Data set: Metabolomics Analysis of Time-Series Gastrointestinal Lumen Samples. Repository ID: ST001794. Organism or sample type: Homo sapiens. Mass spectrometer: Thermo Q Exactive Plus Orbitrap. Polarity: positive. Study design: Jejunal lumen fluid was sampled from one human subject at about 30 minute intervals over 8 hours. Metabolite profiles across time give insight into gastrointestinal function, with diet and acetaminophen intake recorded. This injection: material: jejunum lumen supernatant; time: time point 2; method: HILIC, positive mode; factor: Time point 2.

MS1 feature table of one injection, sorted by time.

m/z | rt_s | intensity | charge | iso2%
214.037 | 483 | 2.8e5 | - | -
415.220 | 483 | 2.5e5 | - | -
378.170 | 483 | 2.0e5 | - | -
162.907 | 483 | 1.8e5 | - | -
146.174 | 483 | 1.5e5 | - | -
200.074 | 483 | 1.4e5 | - | -
80.948 | 483 | 1.4e5 | - | -
380.183 | 484 | 3.4e5 | - | -
690.348 | 484 | 2.2e5 | - | -
196.155 | 484 | 1.4e5 | - | -
304.188 | 484 | 9.4e5 | 1 | -
142.142 | 484 | 1.7e5 | - | -
522.257 | 484 | 1.5e5 | - | -
326.169 | 484 | 1.4e5 | - | -
74.085 | 485 | 4.3e5 | - | -
556.242 | 485 | 3.2e5 | - | -
144.139 | 485 | 3.2e5 | - | -
337.152 | 485 | 1.7e5 | - | -
61.268 | 485 | 2.9e5 | - | -
261.049 | 486 | 8.5e5 | 1 | -
61.267 | 486 | 4.4e5 | - | -
61.040 | 486 | 3.6e5 | - | -
185.185 | 486 | 2.4e5 | - | -
246.072 | 486 | 2.4e5 | - | -
267.131 | 486 | 2.4e5 | - | -
205.083 | 486 | 1.8e5 | - | -
185.165 | 486 | 3.8e5 | - | -
347.096 | 486 | 2.6e5 | - | -
276.156 | 486 | 1.8e5 | - | -
213.229 | 486 | 1.5e5 | - | -
214.957 | 486 | 1.5e5 | - | -
72.081 | 487 | 1.8e6 | - | -
159.150 | 487 | 2.2e5 | - | -
407.230 | 487 | 2.1e5 | - | -
651.384 | 487 | 2.0e5 | - | -
494.813 | 487 | 1.6e5 | - | -
318.167 | 487 | 1.4e5 | - | -
661.334 | 487 | 2.2e5 | - | -
219.134 | 488 | 1.8e5 | - | -
114.092 | 488 | 1.3e6 | - | -
